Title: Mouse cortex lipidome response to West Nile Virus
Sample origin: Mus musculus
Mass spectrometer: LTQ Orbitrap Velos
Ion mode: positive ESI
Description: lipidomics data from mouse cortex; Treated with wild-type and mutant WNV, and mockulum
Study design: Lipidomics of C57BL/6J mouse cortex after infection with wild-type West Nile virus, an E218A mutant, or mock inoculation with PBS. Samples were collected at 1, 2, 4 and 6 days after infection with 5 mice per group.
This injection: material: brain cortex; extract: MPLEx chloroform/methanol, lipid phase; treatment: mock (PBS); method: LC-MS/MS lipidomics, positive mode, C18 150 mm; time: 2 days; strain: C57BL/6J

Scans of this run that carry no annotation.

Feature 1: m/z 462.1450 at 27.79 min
197.1648 113
207.0606 82
273.1507 54
281.2490 64
376.8881 129
417.2334 96
443.3357 236
444.3617 424
445.1530 999
453.3160 56

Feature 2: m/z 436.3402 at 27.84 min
208.9663 129
304.1410 65
322.9033 262
323.9135 147
325.0800 94
350.9074 77
351.8822 40
391.3384 999
418.3676 572
419.5009 129

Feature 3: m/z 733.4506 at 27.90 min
128.9534 87
161.1433 62
184.0728 999
185.0773 104
191.1423 119
197.0779 56
290.9385 58
313.3057 56
328.3845 61
565.9689 71

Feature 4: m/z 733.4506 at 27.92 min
184.0057 786
635.7527 373
672.5302 182
674.0265 184
676.6219 177
689.5729 722
698.6383 434
714.7704 367
715.8060 940
716.5785 999

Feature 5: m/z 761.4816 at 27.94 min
125.0000 25
135.0801 60
149.0959 26
151.0749 246
184.0728 999
185.0765 118
191.1425 680
207.1373 221

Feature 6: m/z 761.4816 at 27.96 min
183.9929 99
207.0778 82
410.2080 65
548.2574 69
660.4510 106
698.4592 828
715.8051 58
716.4666 999
717.1265 40
743.6199 46

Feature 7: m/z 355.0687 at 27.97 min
219.2100 61
237.2205 71
265.2154 56
266.9980 74
268.9777 57
283.2261 123
285.0088 999
301.2364 170
310.3095 137
355.0688 615

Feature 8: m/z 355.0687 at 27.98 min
175.0723 23
266.9374 522
283.1860 999
283.9895 31
285.0297 35
301.1439 41
310.2453 71
337.2404 654
339.1499 33
355.0635 257

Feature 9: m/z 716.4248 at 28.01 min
207.0906 572
410.1263 999
508.3167 194
510.2556 109
531.4594 131
546.8138 84
548.2069 541
604.3544 161
660.4275 487
698.4456 174

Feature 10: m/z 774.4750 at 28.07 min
184.1347 240
508.4003 315
522.7633 225
536.4275 218
651.5096 218
687.4365 368
711.7151 384
715.6226 342
731.5275 579
756.5015 999

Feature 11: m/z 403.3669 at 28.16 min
206.1397 101
284.2126 142
320.2995 129
329.2529 169
343.2270 132
357.7221 72
359.3509 92
361.1213 56
385.4091 504
386.3223 999

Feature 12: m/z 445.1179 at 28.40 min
223.0382 22
341.1827 46
347.2782 25
359.8992 32
400.2294 83
403.3323 28
427.3308 220
429.1727 999

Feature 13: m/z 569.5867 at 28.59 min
134.0936 44
151.0678 39
172.1476 41
186.9360 40
284.2942 548
285.2971 999
286.2996 510
404.1970 44
444.7446 51
447.6796 40

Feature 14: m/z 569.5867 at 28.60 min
284.2934 537
285.2824 999
286.2518 534

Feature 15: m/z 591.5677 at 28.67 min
306.3484 389
307.2509 966
417.3390 112
428.4459 224
505.3410 131
506.0710 195
556.6591 109
573.5233 999
574.5570 667
583.0905 118

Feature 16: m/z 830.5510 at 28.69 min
183.9884 153
362.1917 40
496.3630 131
634.4812 40
650.5231 37
771.4720 66
794.5966 98
812.5930 999
813.5336 26
830.5602 319

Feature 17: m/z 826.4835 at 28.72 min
104.1067 26
184.0728 999
206.0724 36
220.0517 36
303.1251 63
505.3057 40
643.4213 148
684.3409 49
750.3880 32
767.4142 243

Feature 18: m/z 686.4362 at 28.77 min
402.2353 172
403.3414 254
431.1938 131
545.4760 999
568.5477 59
588.5280 60
601.1047 262
623.4590 558
626.6238 259
668.6278 247

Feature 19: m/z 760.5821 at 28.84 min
183.9651 999
281.0157 50
364.2668 40
477.2769 43
525.3254 48
575.5353 61
619.5159 118
675.4464 40
742.5223 213
743.4788 47

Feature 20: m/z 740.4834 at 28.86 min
184.0021 999
599.6440 126
641.6160 164
642.6068 107
654.9750 137
657.9655 147
659.6843 146
660.4775 106
721.6213 190
722.3479 181

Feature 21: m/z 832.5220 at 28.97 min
104.1066 21
155.0102 22
184.0729 999
185.0767 111
186.0774 40
310.3095 33
315.1937 32
341.3040 228
395.3151 33
745.4753 69

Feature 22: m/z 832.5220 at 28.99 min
184.0255 97
341.2999 160
482.3566 78
673.6202 82
691.5214 88
745.4933 338
773.7629 82
789.5338 85
796.6532 97
814.5374 999

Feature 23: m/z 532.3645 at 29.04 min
128.9535 61
166.8871 43
174.8714 43
198.1232 46
369.3364 103
375.1713 543
431.2330 458
471.2840 69
487.2953 156
489.2937 999

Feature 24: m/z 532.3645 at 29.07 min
413.2524 35
431.1840 306
471.3721 306
473.3101 36
474.7933 42
487.2546 999
489.3522 401
514.4468 248
515.4005 126
532.3587 140

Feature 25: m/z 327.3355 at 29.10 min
98.9841 999
109.1009 65
128.9537 74
137.0230 55
153.0682 51
164.9203 166
174.9915 223
215.0688 99
233.0355 221
251.0458 70

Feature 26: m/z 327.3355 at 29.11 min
175.0282 80
227.1126 41
250.9519 999
253.2548 64
255.2588 67
267.1637 46
268.2804 44
281.2525 247
285.1231 70
309.3294 136

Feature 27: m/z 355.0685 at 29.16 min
103.1083 53
175.1213 58
255.1215 36
266.9684 999
283.2280 34
285.0532 63
295.1273 33
336.3615 35
337.3441 87
339.0301 43

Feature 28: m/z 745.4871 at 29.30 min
191.0404 537
410.1740 198
508.3504 60
532.2515 204
554.2598 182
555.2856 283
588.2234 276
644.3708 827
647.5206 151
700.3784 999

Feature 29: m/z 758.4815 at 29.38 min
133.0859 171
149.0445 170
184.0727 999
221.0827 135
227.2000 554
255.2310 537
281.0499 195
299.0603 306
341.0167 132
359.0267 246

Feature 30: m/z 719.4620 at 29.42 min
437.3991 99
463.3065 394
534.2411 97
578.4639 92
621.6121 639
634.4548 173
645.4722 86
646.4086 265
701.4877 243
702.5560 999

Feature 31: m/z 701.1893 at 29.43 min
264.1350 185
482.2282 999
483.2630 212
580.4730 122
600.6259 98
602.6690 546
655.6002 119
666.0839 95
682.6657 229
683.5970 180

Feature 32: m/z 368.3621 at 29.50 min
280.0832 94
284.2656 93
309.3690 186
323.3265 235
326.9750 343
333.3680 146
336.2948 203
340.3670 119
350.3742 999
351.3722 493

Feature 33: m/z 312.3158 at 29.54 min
199.1427 28
214.2184 32
228.2355 26
242.2195 32
256.2470 25
275.2880 44
276.2214 36
277.2510 514
294.2092 63
295.2512 999

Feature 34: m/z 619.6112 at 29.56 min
181.1084 245
184.0815 889
310.3210 999
534.2764 548
561.2701 575
572.6151 253
574.5278 588
575.5249 273
583.8741 315
601.4881 939

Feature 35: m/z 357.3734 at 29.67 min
115.0387 204
128.9533 78
189.9093 22
268.9950 36
270.9764 49
285.0085 241
286.0092 164
287.0059 999
288.0070 168
341.0339 30

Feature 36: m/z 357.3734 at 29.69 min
113.1367 137
115.0106 301
133.0359 263
227.1316 293
245.2360 999
269.0508 470
311.2560 190
312.1988 116
339.1878 311
340.1409 170

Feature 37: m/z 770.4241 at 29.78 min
206.0093 32
223.0191 125
341.3154 41
548.3750 190
629.4685 162
647.4421 88
727.4343 999
753.4548 50

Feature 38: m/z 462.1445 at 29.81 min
101.0073 119
128.9532 363
154.0417 157
178.0406 259
233.0829 999
234.0864 177
341.0152 120
359.0291 217
443.3246 155
444.3278 161

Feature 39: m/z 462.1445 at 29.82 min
233.1602 220
234.1520 51
268.1743 47
405.0392 43
417.3245 111
418.3404 53
443.4476 999
444.4028 743
445.2610 780
453.3984 133

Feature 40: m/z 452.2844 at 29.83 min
124.8791 384
128.9532 726
142.9378 681
211.9229 314
224.1469 321
230.8533 326
368.8696 370
387.2613 316
392.2990 999
430.8827 329

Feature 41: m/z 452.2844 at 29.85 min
314.3804 143
367.2757 172
392.3308 446
406.2217 192
407.3174 999
416.1088 180
433.7876 171
434.3879 568
435.1768 270
436.2271 232

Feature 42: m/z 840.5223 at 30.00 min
341.3386 60
633.7094 76
655.5955 241
663.6360 68
699.5894 119
761.5341 67
779.6259 81
786.5994 67
804.5850 170
822.5710 999

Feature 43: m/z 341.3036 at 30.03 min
81.0678 140
95.1188 218
97.0899 233
109.0738 207
111.0797 163
123.0630 187
137.0746 142
249.2181 121
267.2217 534
285.2816 999

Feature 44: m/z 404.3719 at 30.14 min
128.9533 35
137.0182 319
138.0214 47
321.2187 32
329.2418 154
330.2455 999
387.2636 43
388.2584 23

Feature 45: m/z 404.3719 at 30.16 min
137.0216 125
329.2969 204
330.2605 999
341.2630 68
344.2083 48
359.2363 37
368.2943 27
369.3843 31
386.2993 94
387.3488 155

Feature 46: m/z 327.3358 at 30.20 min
153.0303 34
175.0070 69
239.2591 61
250.9266 999
252.9666 38
255.2671 66
267.2264 35
281.3034 67
309.3729 152
310.3150 39

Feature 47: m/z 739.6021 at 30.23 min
399.3040 641
477.5090 384
641.4476 794
665.6831 500
676.7532 228
679.3164 222
681.5238 387
707.5643 231
721.3679 999
730.4856 480

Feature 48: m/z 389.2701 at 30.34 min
170.0130 95
184.1444 29
186.1665 31
205.9708 235
250.1916 26
306.1871 427
372.2302 999
389.2660 442

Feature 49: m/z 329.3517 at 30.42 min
98.9840 999
104.9927 70
128.9532 144
174.9919 114
176.9883 67
187.1111 77
195.0341 105
202.9977 47
255.1196 75
269.0927 41

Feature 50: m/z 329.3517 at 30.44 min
174.9602 71
183.1032 67
203.1111 75
250.9368 388
252.9517 999
255.2166 76
269.1142 49
283.2277 68
284.2284 188
311.2475 151

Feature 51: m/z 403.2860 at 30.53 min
170.0439 132
198.1915 31
200.1887 33
206.0141 270
264.2400 36
320.2101 603
329.3109 47
366.3944 34
384.3938 58
386.2670 999

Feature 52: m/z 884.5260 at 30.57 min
95.0853 60
184.0726 999
186.0151 47
341.3033 341
354.3001 42
465.3607 46
513.2335 57
538.7812 43
728.5153 43
797.5035 799

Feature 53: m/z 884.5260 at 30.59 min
526.3184 60
650.3810 91
681.5548 94
699.6223 455
779.4709 71
797.5302 999
825.5562 64
848.6896 149
866.4666 959
867.0684 85

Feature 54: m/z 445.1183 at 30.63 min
305.2500 55
307.1491 81
341.1483 42
384.8350 36
400.3164 84
401.3720 44
427.3972 118
428.2037 41
429.0824 999
436.7881 37

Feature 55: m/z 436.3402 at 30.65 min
98.9839 999
128.9525 75
132.8466 33
149.0231 64
210.9487 120
212.9467 55
236.0822 48
251.0467 71
261.7119 32
418.2873 126

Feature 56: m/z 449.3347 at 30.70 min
128.9525 56
180.0382 65
206.0534 78
207.0552 54
208.0589 37
224.0642 41
235.0803 353
350.2416 67
431.2993 999
432.2841 81

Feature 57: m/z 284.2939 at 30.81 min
164.1169 26
192.2400 26
213.2254 43
227.2068 38
247.2065 35
248.2214 590
249.2489 129
265.2179 32
266.2204 999
267.2109 325

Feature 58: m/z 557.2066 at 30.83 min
183.1034 111
339.9905 92
493.4718 35
511.5040 21
538.8188 43
539.5590 137
540.1937 999

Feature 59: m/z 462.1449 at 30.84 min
128.9534 597
149.0452 287
178.0404 309
233.0827 999
234.0862 507
359.0282 877
368.3107 284
443.3169 559
443.3983 425
444.3214 473

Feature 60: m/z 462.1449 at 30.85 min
233.0006 173
234.1780 98
376.8858 86
402.2319 65
426.0344 118
443.3409 999
444.4216 837
445.1265 832
453.3747 122
453.9790 55

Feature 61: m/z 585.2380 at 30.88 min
341.3078 336
371.2366 170
521.4673 999
522.5575 614
539.4983 308
540.4123 327
567.5477 744
568.2878 239
572.8679 145
576.8404 373

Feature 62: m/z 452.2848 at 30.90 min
258.2629 138
311.9713 67
352.2527 68
367.0372 106
389.2509 92
392.1147 207
394.2279 111
407.2916 999
434.3037 340
435.3406 328

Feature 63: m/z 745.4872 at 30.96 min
184.1417 23
203.0791 50
219.0567 999
560.4104 30
647.6041 111
660.1345 27
672.4048 154
689.4017 37
727.5712 178
728.4916 411

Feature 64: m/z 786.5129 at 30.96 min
184.0727 999
207.9989 94
208.0699 192
305.1200 144
341.3059 136
395.3135 138
645.4202 308
660.3234 92
726.3739 152
743.3943 435

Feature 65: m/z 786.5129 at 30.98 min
433.5033 306
562.3092 309
564.3766 175
645.5240 163
663.5157 116
729.4230 128
742.8585 69
743.5367 999
768.5425 249
769.4624 220

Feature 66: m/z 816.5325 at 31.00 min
639.5286 94
657.6289 63
675.5271 190
729.4354 124
737.5992 100
773.4994 58
780.5720 231
798.6245 999
799.6960 71
816.5359 373

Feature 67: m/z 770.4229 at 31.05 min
206.0367 43
223.0385 123
341.3552 28
548.3547 193
629.5408 146
647.4617 110
727.4268 999
753.5424 47

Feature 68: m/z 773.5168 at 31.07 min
225.0783 98
548.3336 50
549.3362 143
632.3689 243
650.4702 105
675.7399 64
729.4169 96
730.4324 999
755.6421 67
756.6729 659

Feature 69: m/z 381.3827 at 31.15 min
273.2128 90
279.1634 63
291.2569 98
309.2497 999
321.1349 74
325.2298 66
336.3251 115
337.1607 89
345.3229 127
363.3301 759

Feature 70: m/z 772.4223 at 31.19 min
208.0322 34
225.1202 77
341.4225 37
548.4110 125
550.5229 29
631.3938 171
649.4406 87
728.5857 58
729.4275 999
755.6300 244

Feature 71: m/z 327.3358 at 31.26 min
98.9841 999
153.0694 90
164.9198 102
174.9918 162
210.2180 41
215.0699 70
224.7574 40
230.2681 43
233.0360 152
251.0425 65

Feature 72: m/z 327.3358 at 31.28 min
174.8618 47
243.2617 40
245.1577 51
250.9251 999
251.8636 38
253.2865 79
267.3107 103
281.2748 198
285.3275 41
309.2158 260

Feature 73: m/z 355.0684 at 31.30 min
103.0583 90
255.3210 76
267.0568 999
268.0525 42
269.0464 42
285.0094 41
299.2873 65
336.3442 40
337.2457 155
339.1058 64

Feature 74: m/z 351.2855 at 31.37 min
128.9586 137
240.2017 151
267.0826 203
281.2521 124
293.2139 164
316.3460 392
323.2610 159
324.2269 154
333.3031 999
334.3794 764

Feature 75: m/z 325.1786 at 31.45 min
111.1301 82
170.2131 84
213.1908 109
254.3177 82
280.3354 98
281.2984 98
289.3366 240
290.2578 376
307.3341 999
308.2896 761

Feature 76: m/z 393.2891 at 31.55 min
128.9529 81
149.0228 999
150.0262 877
151.0275 439
155.0096 136
167.0324 74
168.0369 71
169.0375 54
219.1732 80
393.2877 76

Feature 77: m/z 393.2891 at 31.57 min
113.0621 349
114.0470 194
148.9423 751
149.9816 564
150.9962 312
261.1502 151
263.0956 225
280.1719 752
281.1151 999
375.3546 324

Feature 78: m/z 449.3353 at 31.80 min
137.0639 84
235.1337 101
270.1758 47
389.4101 95
391.1863 93
393.2937 128
404.4011 242
431.3838 999
432.3444 148
433.2288 74

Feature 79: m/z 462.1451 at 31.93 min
126.0215 999
128.9539 146
162.0087 94
178.0278 110
233.0829 229
234.0869 112
346.6891 78
359.0271 149
443.3138 101
444.3267 142

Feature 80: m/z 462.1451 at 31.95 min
126.0837 57
233.1342 140
253.2231 47
311.3405 98
334.3742 47
402.3988 50
417.4184 158
443.3255 773
444.3696 524
445.2399 999

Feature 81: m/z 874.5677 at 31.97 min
184.1015 97
689.5900 999
707.8905 95
787.4697 116
789.6853 96
792.4912 92
816.8635 134
838.7880 102
856.5928 664
857.4409 150

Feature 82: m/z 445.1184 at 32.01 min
235.1419 82
265.2675 88
302.2529 73
305.0773 72
325.3786 73
336.2719 91
382.3964 76
389.2468 99
427.2596 297
429.0909 999

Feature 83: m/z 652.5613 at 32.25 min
341.4195 999
342.3910 383
367.2307 485
369.1375 803
384.0700 356
554.5585 522
564.4180 358
592.6307 624
620.7813 347
634.2653 770

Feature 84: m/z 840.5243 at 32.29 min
95.0853 68
184.0728 999
207.9973 272
294.3142 82
341.3038 250
655.5665 71
657.5086 91
681.5015 86
699.5144 160
781.4269 60

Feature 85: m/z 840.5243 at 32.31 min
622.4705 58
655.6918 209
681.6373 73
699.5887 345
753.6196 59
781.5419 190
797.6132 63
804.6384 200
822.5981 999
840.5286 299

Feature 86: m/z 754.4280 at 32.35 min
223.0226 219
363.2127 149
448.4015 114
461.0884 148
532.3719 175
613.4871 111
631.4677 667
711.4415 999
736.4917 148
737.4398 99

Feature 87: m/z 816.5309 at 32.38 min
184.0729 999
299.2005 102
310.3096 66
317.2096 52
341.3041 447
395.3152 189
517.3879 59
633.5062 118
657.5083 84
675.5200 98

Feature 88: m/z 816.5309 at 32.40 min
184.0153 60
341.2452 61
657.6722 96
675.6493 590
729.4696 248
755.6727 59
757.5430 153
780.5365 110
798.5741 999
799.4089 62

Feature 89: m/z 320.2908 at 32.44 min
95.0851 28
98.9846 42
111.0170 28
162.8297 29
246.8288 33
247.1341 27
274.8752 27
302.2946 47
308.1083 29
320.2920 999

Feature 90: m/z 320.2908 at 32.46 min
111.0138 98
151.0479 116
209.9885 125
210.9884 218
235.1018 141
250.2295 165
284.2982 103
292.3387 182
302.2830 999
303.2507 442

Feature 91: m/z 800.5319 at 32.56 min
129.0544 28
142.0269 26
184.0729 999
185.0764 60
186.0760 29
266.2848 35
294.3166 30
341.3036 102
364.2569 63
398.9462 26

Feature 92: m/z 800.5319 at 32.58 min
440.2023 96
516.3848 143
623.6398 87
659.5020 273
677.6152 88
702.5540 84
739.4611 97
741.5214 230
757.4661 351
782.5212 999

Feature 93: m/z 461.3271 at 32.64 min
206.0183 50
208.0531 104
322.2948 350
360.2559 76
378.2787 256
408.3959 24
443.3367 768
444.3277 999
445.3942 35

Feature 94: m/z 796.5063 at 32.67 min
184.0492 136
364.4500 102
655.5463 448
696.4014 86
698.5300 71
737.6045 452
753.3701 193
760.6057 85
778.5503 670
796.5004 999

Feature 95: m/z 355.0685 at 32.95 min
103.0922 42
175.1181 57
255.0567 53
266.9563 999
268.0095 53
284.8464 51
310.2952 46
336.1613 76
337.2885 142
355.0728 573

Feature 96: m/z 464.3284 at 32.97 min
322.3242 128
323.3456 192
363.2991 51
380.3008 69
381.2773 127
419.3815 51
445.3332 127
446.3678 999
447.3283 974
448.4624 35

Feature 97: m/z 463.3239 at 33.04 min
208.0459 57
210.0826 73
322.3409 290
323.2844 72
362.1957 90
379.3769 39
380.2164 228
444.3275 111
445.3271 999
446.2827 989

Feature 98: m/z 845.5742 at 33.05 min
163.1110 102
179.1072 50
184.0728 97
219.1734 999
252.0614 102
308.1231 505
336.1901 194
364.1854 164
409.2406 46
470.2287 53

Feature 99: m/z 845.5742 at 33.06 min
219.0898 356
308.0974 575
336.2015 149
364.1741 999
470.1414 219
576.3043 388
582.0425 120
760.0602 107
789.6675 110
827.5690 524

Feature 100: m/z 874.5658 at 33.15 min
184.1088 78
227.1609 88
506.3889 95
689.7161 999
746.6639 78
750.4628 73
787.3724 329
789.5834 120
838.7211 87
856.6042 831

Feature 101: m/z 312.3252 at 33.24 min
164.1553 45
226.9612 39
239.2914 64
244.0957 37
270.1797 57
276.2518 63
277.1685 67
294.1336 439
295.2733 378
312.3248 999

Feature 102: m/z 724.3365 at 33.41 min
583.3292 367
603.5391 89
625.6085 999
626.6276 664
643.5190 93
665.3502 106
679.6182 100
705.5587 146
706.5253 333
707.3872 193

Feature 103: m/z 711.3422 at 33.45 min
612.7345 895
613.6074 869
650.5585 448
652.7681 501
653.4717 514
665.5876 576
666.4414 999
692.6848 558
693.7966 687
694.6331 429

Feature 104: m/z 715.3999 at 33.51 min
603.3678 78
630.2701 25
659.3324 999
660.3507 30
670.4681 26

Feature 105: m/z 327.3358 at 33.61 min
98.9840 999
109.1017 80
128.9527 85
153.0693 202
164.9206 161
174.9917 128
215.0686 70
229.1011 111
233.0353 370
251.0461 147

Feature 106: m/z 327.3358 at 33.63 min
151.1415 38
174.9503 101
227.2098 52
250.9152 999
253.2828 65
267.0050 45
269.1438 41
281.2867 223
309.1959 64
310.2636 59

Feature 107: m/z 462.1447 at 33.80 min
322.3096 726
323.3122 437
333.2112 437
341.0185 493
359.0269 999
378.2572 911
379.2592 744
394.7859 430
443.3117 497
444.3008 757

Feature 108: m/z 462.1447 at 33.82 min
261.7716 61
377.0573 79
378.4302 63
399.0558 40
404.3063 36
417.3003 71
425.8950 69
443.4268 280
444.4740 820
445.2677 999

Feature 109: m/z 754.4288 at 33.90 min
223.0120 216
363.1272 123
448.4145 74
461.1666 98
532.4644 157
613.6213 150
631.4611 603
711.4556 999
736.7115 106
737.4894 72

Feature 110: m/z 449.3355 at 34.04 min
235.0720 63
329.1766 60
389.2793 86
391.2097 60
393.3620 58
404.1866 76
405.2596 72
431.2937 999
432.2603 140
433.1073 110

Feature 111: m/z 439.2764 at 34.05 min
219.1739 131
221.1102 999
439.2764 238

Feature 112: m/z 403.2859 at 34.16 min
170.0333 92
198.1771 27
200.2285 36
205.9911 251
264.3081 29
320.1679 514
384.3197 67
385.3196 37
386.2616 999

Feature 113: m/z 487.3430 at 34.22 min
205.9732 32
208.0027 96
292.2501 34
348.2933 364
386.2598 103
404.2493 288
469.3560 833
470.3393 999
471.3990 66
487.3499 508

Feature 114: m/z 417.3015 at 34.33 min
170.0261 91
206.0248 272
212.2460 25
214.2220 36
304.2803 23
334.2205 519
372.3640 28
399.2544 35
400.3076 999
401.3222 24

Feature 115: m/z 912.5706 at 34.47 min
124.9373 71
176.9919 121
373.2109 63
374.2150 55
385.2729 174
509.2029 999
510.2056 955
527.2126 476
528.2162 496
584.2452 61

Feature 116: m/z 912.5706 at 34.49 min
385.2665 429
509.2317 999
510.2177 449
511.2345 72
527.3267 23
528.2713 25
867.5638 36
894.5894 38

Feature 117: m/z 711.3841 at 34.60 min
199.1467 378
530.5714 286
547.3850 265
590.7780 239
612.7377 496
613.4761 573
627.6332 331
653.4465 464
655.5277 351
666.0808 999

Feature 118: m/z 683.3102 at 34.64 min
309.3188 37
563.6472 37
585.4804 26
637.4574 37
638.3356 119
641.4670 23
664.7352 20
666.2078 999
666.9678 20
